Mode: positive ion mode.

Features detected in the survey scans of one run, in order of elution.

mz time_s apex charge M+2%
527.437 890 4.8e1 - -
565.546 890 4.7e1 - -
438.396 891 8.4e1 - -
436.379 891 5.1e1 - -
519.457 891 4.4e1 - -
382.180 891 6.3e1 - -
380.170 891 5.7e1 - -
578.555 891 5.7e1 - -
445.334 892 6.9e1 - -
335.279 892 6.1e1 - -
493.455 892 5.9e1 - -
437.374 892 4.8e1 - -
502.431 892 5.7e1 - -
467.435 893 6.3e1 - -
423.358 893 6.7e1 - -
481.454 893 6.2e1 - -
548.506 893 6.0e1 - -
639.278 893 5.5e1 1 -
434.364 893 4.4e1 - -
247.242 894 7.9e1 - -
465.411 894 6.2e1 - -
527.446 894 5.5e1 - -
266.256 894 5.4e1 - -
592.568 894 5.4e1 - -
419.339 894 5.0e1 - -
620.600 894 4.8e1 1 -
580.582 894 4.8e1 - -
556.457 894 7.4e1 - -
445.326 894 6.1e1 - -
485.388 894 5.6e1 - -
433.350 894 5.4e1 - -
475.404 894 5.0e1 - -
427.379 894 4.8e1 - -
634.624 894 4.5e1 - -
572.454 895 9.1e1 - -
540.448 895 6.3e1 - -
435.369 895 5.1e1 - -
459.358 895 4.3e1 - -
384.193 896 8.6e1 - -
538.535 896 6.6e1 - -
534.494 896 6.4e1 - -
560.506 896 5.5e1 - -
366.323 896 5.2e1 - -
469.458 896 5.1e1 - -
422.357 896 4.9e1 - -
174.960 896 4.2e1 - -
564.551 896 1.2e2 - -
552.544 896 7.2e1 - -
521.480 896 6.2e1 - -
574.536 896 5.2e1 1 -
488.419 896 5.2e1 - -
638.267 896 5.2e1 - -
659.514 896 5.2e1 - -
448.385 896 4.7e1 - -
284.291 897 1.5e2 - -
512.415 897 7.3e1 - -
401.292 897 5.1e1 - -
434.358 897 4.8e1 - -
523.494 897 4.4e1 - -
506.465 897 1.0e2 - -
482.472 897 9.5e1 - -
382.174 897 6.7e1 - -
396.335 897 6.5e1 - -
502.435 897 6.2e1 - -
529.439 897 6.2e1 - -
390.203 897 6.1e1 - -
606.587 897 5.1e1 - -
284.914 897 4.7e1 - -
141.982 898 8.9e1 - -
584.482 898 6.0e1 - -
284.921 898 5.7e1 - -
746.550 898 5.0e1 - -
663.448 898 4.8e1 - -
464.420 898 9.0e1 - -
548.512 898 7.9e1 - -
408.357 898 5.8e1 - -
453.417 898 5.7e1 - -
483.467 898 5.2e1 - -
500.422 898 5.2e1 - -
379.300 898 5.0e1 - -
463.399 898 4.3e1 - -
564.546 899 1.2e2 1 -
438.392 899 1.1e2 1 -
338.200 899 8.5e1 - -
382.181 899 8.0e1 - -
477.410 899 4.8e1 - -
498.501 899 4.4e1 - -
507.464 899 5.7e1 - -
544.480 899 5.5e1 - -
592.580 900 6.4e1 - -
478.438 900 1.2e2 - -
426.408 900 4.8e1 - -
532.483 901 9.0e1 - -
512.516 901 5.6e1 - -
527.432 901 5.0e1 - -
545.474 901 4.3e1 - -
466.436 901 1.3e2 - -
529.431 901 7.0e1 - -
477.416 901 5.1e1 - -
485.382 901 5.0e1 - -
243.885 902 9.3e1 - -
608.612 902 5.5e1 - -
554.451 902 5.1e1 - -
393.309 902 4.5e1 - -
496.469 902 1.3e2 - -
336.321 902 1.1e2 - -
522.501 902 8.8e1 - -
470.472 902 7.9e1 - -
491.434 902 7.2e1 - -
608.597 902 7.1e1 - -
620.604 902 6.3e1 - -
433.346 902 5.8e1 - -
551.534 902 5.5e1 - -
174.957 902 5.1e1 - -
439.390 902 5.0e1 - -
180.958 902 4.2e1 - -
542.443 903 8.4e1 - -
702.536 903 7.7e1 1 -
456.452 903 7.1e1 - -
578.564 903 6.4e1 - -
604.575 903 6.4e1 - -
560.508 903 5.8e1 - -
463.398 903 4.7e1 - -
526.536 903 4.7e1 - -
535.497 903 6.3e1 - -
584.488 903 5.9e1 - -
558.497 903 5.1e1 - -
630.581 903 5.0e1 - -
624.637 903 4.6e1 - -
632.597 904 4.6e1 - -
586.533 904 4.4e1 - -
468.442 904 1.5e2 - -
354.333 904 1.4e2 - -
452.412 904 1.3e2 - -
396.340 904 7.3e1 - -
505.446 904 5.9e1 - -
355.330 904 5.5e1 - -
615.485 904 5.1e1 - -
497.482 904 4.8e1 - -
141.925 904 4.7e1 - -
570.463 905 1.2e2 - -
438.385 905 9.3e1 - -
512.418 905 8.5e1 - -
524.509 905 8.2e1 - -
445.335 905 7.4e1 - -
562.529 905 7.2e1 - -
485.383 905 5.8e1 - -
540.555 905 5.3e1 - -
549.500 905 5.0e1 - -
395.343 905 4.6e1 - -
499.399 905 4.6e1 - -
495.472 906 6.7e1 - -
515.420 906 5.0e1 - -
431.332 906 4.9e1 - -
610.628 906 4.8e1 - -
636.627 906 4.5e1 - -
534.496 906 1.0e2 - -
476.421 906 7.9e1 - -
600.502 906 7.9e1 - -
144.986 906 6.9e1 - -
409.351 906 5.1e1 - -
648.637 906 4.8e1 - -
790.594 906 4.2e1 - -
243.888 907 1.1e2 - -
401.286 907 6.5e1 - -
465.413 907 6.5e1 - -
620.601 907 5.7e1 - -
584.502 907 5.5e1 - -
609.598 907 5.4e1 - -
496.483 907 1.3e2 - -
623.277 907 1.2e2 - -
490.436 907 9.4e1 - -
424.371 907 9.2e1 - -
580.569 907 8.3e1 - -
526.528 907 6.1e1 - -
408.361 907 5.9e1 - -
588.541 907 5.9e1 - -
503.437 907 5.8e1 - -
409.345 907 5.7e1 - -
607.586 907 5.5e1 - -
459.361 907 5.0e1 - -
517.453 907 4.8e1 - -
463.403 907 4.3e1 - -
552.548 908 9.4e1 1 -
493.447 908 7.4e1 - -
571.478 908 6.0e1 - -
366.316 908 5.6e1 - -
451.387 908 4.8e1 - -
630.601 908 4.6e1 - -
646.622 908 4.3e1 - -
607.603 908 4.3e1 - -
556.452 908 8.6e1 - -
594.591 908 7.1e1 - -
540.447 908 5.5e1 - -
457.349 908 5.2e1 - -
565.553 908 4.6e1 - -
532.477 909 1.0e2 - -
566.561 909 9.0e1 - -
604.580 909 7.7e1 1 -
450.397 909 6.2e1 - -
153.954 909 5.9e1 - -
563.538 909 5.7e1 - -
648.643 909 4.9e1 - -
433.351 909 6.5e1 - -
511.504 909 5.4e1 - -
462.402 910 7.1e1 - -
291.265 910 7.0e1 - -
469.459 910 6.3e1 - -
174.960 910 5.4e1 - -
561.514 910 5.2e1 - -
596.612 910 5.1e1 - -
616.465 910 4.8e1 - -
591.567 910 4.6e1 - -
434.371 910 4.3e1 - -
620.607 910 7.8e1 - -
291.261 910 7.2e1 - -
624.628 910 5.2e1 - -
518.469 911 1.1e2 - -
574.535 911 7.1e1 - -
571.470 911 6.4e1 - -
455.433 911 6.1e1 - -
446.354 911 4.9e1 - -
139.928 911 4.8e1 - -
308.296 911 1.5e2 - -
614.490 911 1.3e2 - -
223.988 911 8.6e1 - -
485.389 911 7.5e1 - -
491.427 911 5.8e1 - -
448.374 911 5.6e1 - -
545.490 911 5.5e1 - -
357.259 911 5.2e1 - -
577.550 911 4.9e1 - -
426.405 911 4.5e1 - -
394.342 911 4.3e1 - -
556.462 912 1.1e2 - -
490.433 912 8.6e1 - -
479.439 912 7.3e1 - -
465.408 912 7.1e1 - -
563.523 912 6.4e1 - -
547.499 912 6.3e1 - -
467.433 912 6.2e1 - -
475.405 912 6.0e1 - -
380.334 912 5.6e1 - -
488.418 912 5.3e1 - -
621.605 912 5.2e1 - -
513.417 912 5.2e1 - -
453.781 912 4.8e1 - -
548.511 912 1.2e2 - -
606.591 912 9.0e1 - -
554.560 912 7.1e1 - -
503.431 912 5.7e1 - -
397.342 912 5.3e1 - -
494.808 912 4.8e1 - -
495.473 913 1.0e2 - -
493.454 913 8.2e1 - -
512.414 913 8.2e1 - -
598.490 913 6.5e1 - -
616.476 913 5.7e1 - -
599.501 913 4.8e1 - -
466.430 913 1.6e2 - -
468.443 913 1.6e2 1 -
496.484 913 1.5e2 - -
186.980 913 1.1e2 - -
524.516 913 1.1e2 - -
438.385 913 8.5e1 - -
483.482 913 5.7e1 - -
551.523 913 5.7e1 - -
146.981 913 5.3e1 - -
602.563 913 5.2e1 - -
270.281 913 4.9e1 - -
284.911 914 8.4e1 - -
608.611 914 7.4e1 - -
568.572 914 6.5e1 - -
475.400 914 6.1e1 - -
527.427 914 6.0e1 - -
565.543 914 5.4e1 - -
609.606 914 4.5e1 - -
434.360 914 4.5e1 - -
546.497 914 1.1e2 - -
554.550 914 7.5e1 - -
610.609 914 6.7e1 - -
632.599 914 6.5e1 - -
459.352 914 6.5e1 - -
703.540 914 5.0e1 - -
633.604 914 4.4e1 - -
619.587 914 4.3e1 - -
113.016 915 1.1e2 - -
614.486 915 1.0e2 - -
456.455 915 7.9e1 1 -
505.455 915 7.2e1 - -
616.463 915 5.9e1 - -
439.391 915 5.3e1 - -
656.600 915 5.0e1 - -
460.382 915 4.7e1 - -
760.586 915 4.5e1 - -
182.962 915 1.4e2 - -
526.434 915 1.2e2 - -
540.545 915 8.5e1 - -
419.333 915 7.3e1 - -
531.466 915 6.8e1 - -
165.991 915 6.6e1 - -
668.291 915 6.0e1 - -
477.411 915 5.7e1 - -
440.426 915 5.6e1 - -
101.508 915 5.1e1 - -
174.960 915 4.9e1 - -
548.520 916 1.3e2 - -
186.981 916 1.1e2 - -
421.347 916 9.8e1 - -
454.372 916 8.7e1 - -
519.459 916 7.7e1 - -
408.361 916 7.3e1 - -
469.454 916 6.1e1 - -
760.571 916 5.6e1 1 -
463.391 916 5.2e1 - -
605.568 916 4.9e1 - -
485.495 916 4.7e1 - -
111.279 916 4.6e1 - -
516.451 916 7.2e1 - -
442.443 916 5.9e1 - -
541.443 916 4.7e1 - -
435.364 917 8.6e1 - -
462.401 917 6.6e1 - -
672.532 917 6.2e1 - -
716.552 917 5.7e1 - -
394.349 917 4.9e1 - -
647.631 917 4.7e1 - -
580.575 917 9.7e1 - -
590.561 917 9.1e1 - -
620.614 917 7.0e1 - -
485.376 917 7.0e1 - -
577.544 917 6.5e1 - -
468.448 918 1.5e2 - -
536.515 918 1.5e2 - -
243.885 918 1.3e2 - -
112.519 918 1.1e2 - -
670.288 918 9.1e1 - -
115.966 918 8.6e1 - -
483.473 918 8.0e1 - -
425.379 918 6.7e1 - -
142.991 918 6.1e1 - -
357.264 918 6.0e1 - -
245.880 918 5.9e1 - -
488.410 918 5.8e1 - -
408.357 918 5.5e1 - -
351.266 918 5.4e1 - -
471.345 918 4.4e1 - -
438.391 918 9.0e1 - -
618.586 918 8.8e1 - -
100.012 918 8.7e1 - -
582.584 918 8.4e1 - -
493.446 918 8.1e1 - -
145.957 918 7.4e1 - -
451.385 918 7.0e1 - -
746.565 918 6.6e1 - -
463.397 918 6.5e1 - -
363.278 918 6.4e1 - -
501.405 918 4.5e1 - -
559.135 919 1.4e2 - -
518.473 919 1.3e2 - -
470.468 919 1.1e2 - -
566.558 919 1.1e2 - -
401.292 919 7.1e1 - -
557.179 919 6.3e1 - -
561.135 919 5.6e1 - -
380.322 919 5.4e1 - -
621.620 919 4.8e1 - -
574.534 919 1.0e2 - -
436.377 919 7.2e1 - -
459.356 919 7.1e1 - -
616.577 919 6.6e1 - -
644.613 919 6.5e1 - -
439.388 919 6.4e1 - -
646.617 919 6.2e1 - -
660.513 919 4.9e1 - -
339.268 919 4.4e1 - -
672.641 919 4.2e1 - -
614.499 920 1.4e2 - -
495.467 920 1.1e2 - -
478.434 920 1.1e2 - -
571.475 920 8.7e1 - -
579.563 920 7.8e1 - -
599.509 920 7.1e1 - -
223.063 920 6.9e1 - -
543.450 920 6.0e1 - -
575.107 920 6.0e1 - -
383.218 920 5.4e1 - -
637.635 920 5.0e1 - -
659.523 920 4.7e1 - -
256.265 920 4.7e1 - -
428.413 920 4.4e1 - -
377.312 920 4.2e1 - -
141.984 920 1.5e2 - -
440.357 920 1.2e2 - -
537.152 920 1.2e2 1 42
355.073 920 6.3e1 - -
491.435 920 6.0e1 - -
621.602 920 5.2e1 - -
670.606 920 5.1e1 - -
313.248 920 4.4e1 - -
